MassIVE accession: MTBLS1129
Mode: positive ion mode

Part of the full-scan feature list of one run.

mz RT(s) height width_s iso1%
705.142 200 3.6e4 3 -
845.968 200 2.9e4 2 -
705.478 200 1.6e4 3 -
598.315 200 4.9e3 2 79
705.643 201 5.4e3 3 -
846.064 201 2.7e4 3 -
240.150 201 2.2e4 2 -
846.266 201 1.7e4 5 -
846.170 201 2.6e4 3 -
536.280 201 2.3e4 2 60
939.966 201 1.9e4 3 -
939.854 201 1.6e4 3 91
940.301 201 8.9e3 3 -
243.088 201 5.2e3 2 -
849.960 201 4.8e3 3 -
940.069 202 2.1e4 5 -
940.291 202 8.9e3 6 -
846.571 202 6.3e3 4 -
944.172 202 4.8e3 5 -
594.545 202 1.1e4 3 38
594.295 202 8.8e3 3 103
942.393 202 5.3e3 2 65
939.953 202 1.6e4 3 -
792.066 202 4.5e3 3 105
279.092 203 8.7e3 3 22
566.315 203 5.0e3 2 105
656.558 203 1.1e4 2 -
998.559 203 8.0e3 3 -
998.813 203 7.5e3 5 -
760.582 203 5.0e3 9 -
656.159 204 3.7e4 2 -
819.692 204 3.3e4 2 60
819.939 204 3.3e4 3 -
830.354 204 3.3e4 2 -
830.456 204 3.2e4 3 -
922.617 204 2.5e4 3 -
656.358 204 2.4e4 2 -
922.506 204 2.3e4 3 -
655.756 204 2.1e4 2 24
819.441 204 2.0e4 2 50
922.840 204 1.4e4 3 -
663.546 204 1.1e4 2 14
663.745 204 1.0e4 2 -
922.949 204 9.7e3 4 -
786.920 204 8.0e3 2 65
829.175 204 7.5e3 2 59
663.346 204 7.2e3 2 34
834.250 204 5.1e3 4 -
828.928 204 5.1e3 2 132
786.667 204 5.0e3 2 147
553.291 204 5.0e3 2 -
553.127 204 4.7e3 3 62
566.562 204 4.4e3 3 -
755.055 204 3.1e4 3 -
922.395 204 2.0e4 4 99
830.659 204 2.0e4 4 -
755.234 204 1.7e4 4 -
692.216 204 1.4e4 3 -
663.950 204 6.5e3 3 -
932.948 205 5.6e3 2 -
203.063 206 1.6e4 3 -
176.555 206 5.1e3 181 -
257.979 207 4.7e3 11 -
830.859 207 4.5e3 2 -
272.936 208 8.6e3 3 -
760.659 208 1.4e4 2 51
760.407 208 9.3e3 2 143
304.246 209 9.5e3 2 -
775.502 209 6.5e3 2 -
723.801 209 4.3e3 3 -
654.858 209 7.1e3 2 77
723.868 209 5.0e3 2 -
331.210 210 9.7e3 4 -
98.984 210 5.4e3 3 -
257.975 211 4.7e3 10 -
90.526 211 4.3e3 82 -
241.980 211 2.8e4 2 -
318.878 211 1.2e4 2 -
273.956 211 8.3e3 7 -
100.111 211 5.3e3 2 -
239.966 211 8.6e3 83 -
646.091 211 6.0e3 2 -
255.945 212 1.6e4 65 -
599.376 212 4.3e3 1 -
272.933 212 9.0e3 21 -
193.132 212 9.2e3 3 -
544.028 213 5.4e3 2 -
711.182 213 4.9e3 2 -
174.186 213 4.6e3 2 -
543.774 213 4.6e3 2 88
737.734 213 4.3e3 2 -
678.978 214 3.8e4 2 -
678.372 214 3.5e4 2 24
847.711 214 2.6e4 2 56
679.174 214 2.1e4 2 -
686.165 214 1.9e4 2 -
686.363 214 1.6e4 2 -
686.564 214 1.1e4 2 -
857.449 214 1.0e4 3 73
685.962 214 9.4e3 2 34
686.767 214 6.8e3 2 -
857.193 214 6.5e3 2 161
815.434 214 6.2e3 3 -
815.188 214 6.1e3 2 66
571.972 214 5.7e3 2 85
572.138 214 5.4e3 2 -
683.372 214 5.3e3 2 -
853.454 214 5.2e3 3 80
786.921 214 5.2e3 2 63
853.709 214 5.2e3 2 -
787.171 214 4.8e3 3 -
683.167 214 4.5e3 3 -
231.907 214 7.7e3 15 -
760.406 216 5.7e3 2 134
716.383 216 5.4e3 3 -
613.341 216 5.1e3 2 56
761.167 216 4.3e3 2 -
695.882 216 1.3e4 2 71
476.908 216 9.4e3 2 66
236.999 216 6.0e3 24 -
706.872 216 5.4e3 2 86
607.554 217 5.7e3 3 37
607.801 217 5.6e3 2 -
217.104 217 5.8e3 3 -
149.059 217 1.5e4 2 11
199.130 217 7.2e3 2 -
295.050 217 5.2e3 2 -
646.322 218 3.5e4 2 112
525.051 218 6.6e3 3 -
524.849 218 5.2e3 2 -
273.951 218 4.5e3 2 -
647.074 218 1.9e4 2 -
861.427 218 1.2e4 2 149
656.061 218 8.0e3 2 -
525.251 218 6.1e3 3 -
655.812 218 5.6e3 2 103
312.153 218 5.5e3 2 -
736.401 218 5.0e3 3 -
736.648 219 4.5e3 2 -
786.767 219 4.4e3 2 -
786.423 219 4.3e3 2 -
788.930 219 2.2e4 2 52
788.678 219 1.3e4 2 149
234.203 219 4.8e3 2 -
798.410 219 4.3e3 2 70
272.936 219 8.4e3 3 -
441.245 219 4.6e3 5 -
257.975 220 4.9e3 8 -
892.274 221 1.7e4 2 -
743.561 221 1.6e4 2 113
892.468 221 1.3e4 2 21
892.067 221 1.2e4 2 -
744.064 221 1.2e4 3 -
279.092 221 8.3e3 15 21
711.398 221 8.2e3 2 78
637.628 221 6.8e3 2 -
743.393 221 6.8e3 3 69
741.062 221 6.6e3 2 90
747.407 221 5.6e3 2 -
632.210 221 5.6e3 2 -
747.217 221 5.2e3 3 -
637.910 221 5.0e3 2 -
888.868 221 5.0e3 3 -
891.869 221 4.4e3 3 -
899.863 221 4.4e3 3 -
737.070 221 2.9e4 2 45
885.284 221 2.5e4 2 -
884.277 221 2.5e4 2 -
743.728 221 2.2e4 2 -
743.888 221 1.4e4 3 -
744.056 221 1.0e4 3 -
892.677 221 9.6e3 3 -
637.776 221 7.0e3 2 -
917.088 221 6.2e3 3 -
764.412 221 6.0e3 3 79
740.896 221 5.7e3 2 116
892.866 221 5.5e3 2 -
889.281 221 5.1e3 3 -
892.664 221 7.4e3 2 -
885.693 221 4.3e3 2 -
726.645 222 8.7e3 2 -
726.398 222 5.8e3 3 137
815.234 223 5.9e3 3 -
537.682 223 4.3e3 3 -
814.839 224 1.2e4 2 -
814.635 224 1.0e4 2 18
815.034 224 9.2e3 2 -
552.348 224 4.3e3 2 98
337.225 225 8.5e3 2 23
326.085 225 1.5e4 2 19
837.054 225 6.2e3 2 -
837.456 226 1.8e4 2 -
837.254 226 1.5e4 2 17
837.852 226 9.5e3 2 -
837.655 226 1.4e4 2 -
907.892 226 8.7e3 3 -
908.090 226 8.2e3 2 -
756.578 226 8.0e3 2 102
907.690 226 6.6e3 2 -
946.702 226 6.4e3 2 -
756.743 226 1.1e4 3 -
853.459 226 1.0e4 2 -
773.165 226 1.0e4 2 53
892.996 226 9.8e3 3 -
853.660 226 8.6e3 2 -
929.068 226 6.4e3 2 -
788.759 226 6.3e3 3 119
659.068 226 6.2e3 2 -
772.909 226 6.2e3 2 43
757.085 226 5.5e3 2 -
908.302 226 5.3e3 3 -
853.857 226 5.0e3 3 -
861.051 226 4.5e3 2 -
921.682 227 3.3e4 2 14
768.070 227 3.2e4 2 110
921.883 227 2.8e4 3 10
768.572 227 2.5e4 2 -
921.477 227 2.3e4 2 29
922.084 227 2.1e4 3 -
658.634 227 1.5e4 2 -
918.493 227 1.5e4 3 -
765.574 227 1.5e4 3 50
918.687 227 1.4e4 2 -
767.902 227 1.3e4 2 67
658.494 227 1.2e4 3 -
765.409 227 1.1e4 3 129
658.920 227 1.1e4 2 -
765.909 227 1.0e4 3 -
922.284 227 9.8e3 3 -
918.285 227 9.5e3 2 -
918.885 227 9.4e3 2 -
929.271 227 9.0e3 2 -
853.263 227 8.5e3 2 18
747.407 227 8.4e3 3 -
946.500 227 8.3e3 3 -
921.279 227 8.2e3 3 -
788.921 227 8.2e3 3 -
653.072 227 8.1e3 3 -
747.608 227 7.5e3 3 -
933.761 227 7.3e3 3 78
774.560 227 7.0e3 3 80
929.470 227 6.8e3 2 29
653.500 227 6.7e3 2 -
946.300 227 6.5e3 3 -
774.398 227 6.4e3 3 107
893.486 227 6.2e3 3 -
919.086 227 6.0e3 2 -
892.740 227 5.7e3 3 164
789.257 227 5.7e3 3 -
834.422 227 5.7e3 3 56
925.876 227 5.5e3 2 -
926.277 227 5.5e3 3 -
929.666 227 5.3e3 3 -
773.660 227 5.3e3 2 -
653.645 227 4.8e3 2 -
765.248 227 4.7e3 2 71
772.238 227 4.4e3 2 -
771.729 227 4.3e3 2 115
658.775 227 1.4e4 3 -
918.482 227 1.3e4 3 -
653.215 227 1.1e4 3 -
747.212 227 7.1e3 3 -
926.079 227 6.7e3 2 -
933.512 227 4.8e3 3 129
385.146 227 2.1e4 2 16
686.574 228 1.2e4 3 -
658.164 228 5.1e3 3 -
686.778 228 1.1e4 2 -
686.981 228 8.0e3 3 -
572.315 228 7.7e3 2 69
572.481 228 7.3e3 3 -
686.375 228 5.8e3 2 -
835.442 228 5.7e3 2 81
687.175 228 5.0e3 2 -
204.173 229 5.6e3 2 -
844.253 230 2.5e4 2 -
844.051 230 2.0e4 2 19
844.453 230 1.9e4 2 -
844.647 230 1.2e4 2 -
843.849 230 9.3e3 2 73
851.641 230 5.3e3 2 -
414.337 230 5.3e3 2 -
710.038 230 5.0e3 2 -
852.039 230 4.5e3 2 -
126.991 230 4.9e3 42 -
315.176 230 4.3e3 4 -
272.936 230 8.5e3 4 -
315.180 230 4.3e3 3 -
807.635 230 9.2e3 2 -
807.836 230 6.8e3 2 -
893.495 230 6.4e3 5 -
465.212 230 4.4e3 2 -
807.442 231 7.7e3 3 -
785.382 231 4.9e3 2 73
257.979 231 4.3e3 5 -
361.200 231 5.0e3 2 -
874.456 231 4.7e3 3 -
866.869 232 1.9e4 3 -
867.068 232 1.6e4 2 -
866.667 232 1.5e4 2 20
867.271 232 1.2e4 2 -
867.465 232 5.7e3 2 -
866.466 232 6.2e3 3 -
714.811 232 5.2e3 2 -
833.933 232 4.7e3 3 -
782.564 233 5.9e3 19 -
714.948 233 5.4e3 3 -
715.090 233 4.8e3 3 -
257.975 233 4.7e3 5 -
833.774 233 5.5e3 3 -
272.936 234 8.9e3 4 -
786.589 235 8.8e3 2 -
760.583 235 2.1e4 22 -
884.472 235 4.7e3 2 -
655.552 235 1.3e4 3 -
819.183 235 1.1e4 3 -
699.129 235 9.7e3 3 48
783.424 235 9.5e3 3 -
698.883 235 6.2e3 2 121
783.164 235 4.9e3 2 -
627.142 235 4.7e3 2 -
655.353 236 1.3e4 3 -
818.942 236 1.1e4 3 71
655.752 236 8.6e3 3 -
655.154 236 7.2e3 3 -
818.687 236 6.5e3 3 60
626.943 236 6.0e3 2 -
177.951 236 5.2e3 18 -
655.954 236 4.4e3 2 -
480.336 236 6.9e3 3 -
908.993 236 4.8e3 3 -
399.770 237 8.3e3 24 -
239.969 238 7.4e3 4 -
786.596 241 1.0e4 14 62
236.999 241 5.4e3 6 -
241.981 241 2.7e4 2 -
316.054 241 1.5e4 2 -
188.920 241 1.3e4 1 -
318.877 241 1.1e4 3 -
231.908 241 9.7e3 34 -
273.955 241 6.6e3 21 -
272.933 241 8.1e3 9 -
239.966 241 7.9e3 4 -
126.990 241 4.8e3 2 -
586.362 243 5.0e3 2 -
595.173 243 6.5e3 2 -
237.002 243 5.4e3 2 -
603.190 243 4.6e3 2 -
594.969 243 4.5e3 2 -
595.374 243 4.4e3 2 -
603.978 244 7.4e3 2 -
594.175 244 6.4e3 2 -
602.983 244 6.3e3 2 -
604.173 244 5.2e3 2 -
604.966 244 5.1e3 2 -
612.779 244 7.8e3 2 -
611.988 244 5.1e3 2 -
603.779 244 4.9e3 2 -
554.245 244 1.9e4 3 27
462.267 244 1.8e4 3 31
272.936 244 7.3e3 2 -
621.785 244 6.8e3 2 -
612.980 244 5.5e3 2 -
538.276 244 4.9e3 3 -
760.225 244 4.8e3 2 -
621.584 245 8.5e3 3 -
620.596 245 7.5e3 2 -
620.795 245 6.5e3 2 -
620.393 245 5.6e3 2 -
612.575 245 5.4e3 2 -
613.771 245 5.4e3 2 -
480.273 245 4.9e3 3 -
629.402 245 1.1e4 2 -
630.391 245 9.7e3 2 -
630.593 245 7.2e3 2 -
629.199 245 6.1e3 2 -
480.280 245 5.7e3 3 -
639.597 245 4.7e3 2 -
639.194 245 1.1e4 2 -
638.407 245 8.5e3 2 -
638.997 245 7.7e3 2 -
639.400 245 7.6e3 3 -
630.192 245 7.4e3 2 -
631.382 245 6.2e3 2 -
640.188 245 5.8e3 2 -
640.393 245 4.9e3 2 -
630.793 245 4.8e3 1 -
782.235 245 4.5e3 2 -
793.244 245 4.3e3 2 -
648.201 246 8.7e3 2 -
638.202 246 8.3e3 2 -
543.012 246 5.9e3 2 -
535.834 246 5.6e3 2 -
543.834 246 5.1e3 1 70
536.497 246 4.9e3 2 -
543.666 246 4.8e3 2 118
639.990 246 4.7e3 2 -
794.487 246 4.5e3 2 -
648.397 246 4.5e3 2 -
648.000 246 1.1e4 2 -
